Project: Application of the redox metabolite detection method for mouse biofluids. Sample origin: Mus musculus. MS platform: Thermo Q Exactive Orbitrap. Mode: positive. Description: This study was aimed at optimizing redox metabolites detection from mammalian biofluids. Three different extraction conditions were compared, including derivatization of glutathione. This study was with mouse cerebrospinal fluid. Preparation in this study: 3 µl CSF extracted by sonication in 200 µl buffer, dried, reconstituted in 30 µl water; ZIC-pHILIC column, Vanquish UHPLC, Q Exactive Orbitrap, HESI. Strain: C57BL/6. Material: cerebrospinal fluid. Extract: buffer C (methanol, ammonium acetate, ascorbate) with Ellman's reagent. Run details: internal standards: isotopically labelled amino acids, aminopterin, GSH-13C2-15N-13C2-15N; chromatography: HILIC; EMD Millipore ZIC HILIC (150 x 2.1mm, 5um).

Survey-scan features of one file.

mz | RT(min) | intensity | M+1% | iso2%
150.076 | 7.63 | 5.2e4 | - | -
471.104 | 7.63 | 4.4e4 | - | -
421.321 | 7.63 | 3.9e4 | - | -
236.113 | 7.63 | 3.4e4 | - | -
665.465 | 7.63 | 3.4e4 | - | -
277.179 | 7.63 | 3.3e4 | - | -
444.404 | 7.63 | 3.3e4 | - | -
557.246 | 7.63 | 3.1e4 | - | -
284.331 | 7.63 | 2.8e4 | - | -
115.075 | 7.63 | 2.8e4 | - | -
445.334 | 7.63 | 2.6e4 | - | -
483.408 | 7.63 | 2.4e4 | - | -
125.038 | 7.63 | 2.3e4 | - | -
157.122 | 7.63 | 2.1e4 | - | -
876.798 | 7.63 | 2.0e4 | - | -
242.284 | 7.63 | 1.9e4 | - | -
144.987 | 7.66 | 5.6e4 | - | -
143.107 | 7.66 | 3.3e4 | - | -
448.349 | 7.66 | 2.9e4 | - | -
229.199 | 7.66 | 2.2e4 | - | -
236.998 | 7.68 | 1.3e5 | - | -
256.092 | 7.68 | 2.7e4 | - | -
244.079 | 7.68 | 2.5e4 | - | -
118.050 | 7.68 | 2.4e4 | - | -
143.081 | 7.71 | 3.9e4 | - | -
82.014 | 7.71 | 3.5e4 | - | -
277.237 | 7.71 | 3.1e4 | - | -
124.041 | 7.71 | 2.5e4 | - | -
146.081 | 7.74 | 8.1e4 | - | -
171.076 | 7.74 | 5.1e4 | - | -
185.117 | 7.74 | 3.0e4 | - | -
449.293 | 7.74 | 2.8e4 | - | -
273.253 | 7.74 | 2.8e4 | - | -
170.117 | 7.74 | 2.6e4 | - | -
422.383 | 7.74 | 2.6e4 | - | -
229.043 | 7.76 | 2.6e4 | - | -
654.565 | 7.76 | 2.1e4 | - | -
183.162 | 7.81 | 9.7e4 | - | -
161.092 | 7.81 | 7.4e4 | - | -
209.003 | 7.81 | 7.1e4 | - | -
229.154 | 7.81 | 6.3e4 | - | -
278.269 | 7.81 | 2.8e4 | - | -
496.420 | 7.81 | 2.7e4 | - | -
238.180 | 7.81 | 2.2e4 | - | -
185.159 | 7.84 | 3.8e4 | - | -
167.081 | 7.84 | 2.8e4 | - | -
280.162 | 7.84 | 2.6e4 | - | -
445.119 | 7.84 | 2.4e4 | - | -
221.110 | 7.86 | 1.0e5 | - | -
183.149 | 7.86 | 8.3e4 | - | -
185.092 | 7.86 | 7.1e4 | - | -
137.046 | 7.86 | 6.2e4 | - | -
278.086 | 7.86 | 6.1e4 | - | -
100.039 | 7.86 | 4.2e4 | - | -
588.446 | 7.86 | 4.1e4 | - | -
168.123 | 7.86 | 3.4e4 | - | -
379.030 | 7.86 | 3.2e4 | - | -
337.031 | 7.86 | 3.2e4 | - | -
138.091 | 7.89 | 3.4e4 | - | -
147.076 | 7.89 | 2.9e4 | - | -
423.011 | 7.89 | 2.9e4 | - | -
204.070 | 7.89 | 2.6e4 | - | -
415.211 | 7.91 | 9.0e4 | - | -
148.025 | 7.91 | 6.2e4 | - | -
580.322 | 7.91 | 6.0e4 | - | -
556.441 | 7.91 | 4.5e4 | - | -
198.010 | 7.91 | 3.6e4 | - | -
172.097 | 7.91 | 3.6e4 | - | -
208.133 | 7.91 | 3.1e4 | - | -
405.299 | 7.91 | 3.0e4 | - | -
317.149 | 7.91 | 2.8e4 | - | -
658.509 | 7.91 | 2.8e4 | - | -
144.175 | 7.91 | 2.7e4 | - | -
234.149 | 7.91 | 2.6e4 | - | -
139.075 | 7.91 | 2.5e4 | - | -
212.164 | 7.91 | 2.5e4 | - | -
336.105 | 7.91 | 2.4e4 | - | -
197.153 | 7.91 | 2.4e4 | - | -
141.139 | 7.91 | 2.3e4 | - | -
403.305 | 7.93 | 7.6e4 | - | -
600.519 | 7.93 | 7.1e4 | 48 | -
173.092 | 7.93 | 6.2e4 | - | -
155.010 | 7.93 | 5.3e4 | - | -
628.550 | 7.93 | 4.8e4 | - | -
288.253 | 7.93 | 3.4e4 | - | -
101.060 | 7.93 | 3.2e4 | - | -
74.099 | 7.93 | 3.2e4 | - | -
144.102 | 7.93 | 2.9e4 | - | -
164.128 | 7.93 | 2.8e4 | - | -
125.096 | 7.93 | 2.7e4 | - | -
180.159 | 7.93 | 2.4e4 | - | -
118.050 | 7.93 | 2.3e4 | - | -
483.408 | 7.93 | 2.2e4 | - | -
82.945 | 7.93 | 2.1e4 | - | -
185.056 | 7.96 | 9.9e4 | - | -
225.048 | 7.96 | 8.1e4 | - | -
240.142 | 7.96 | 6.0e4 | - | -
364.136 | 7.96 | 4.5e4 | - | -
222.112 | 7.96 | 4.5e4 | - | -
154.086 | 7.96 | 3.6e4 | - | -
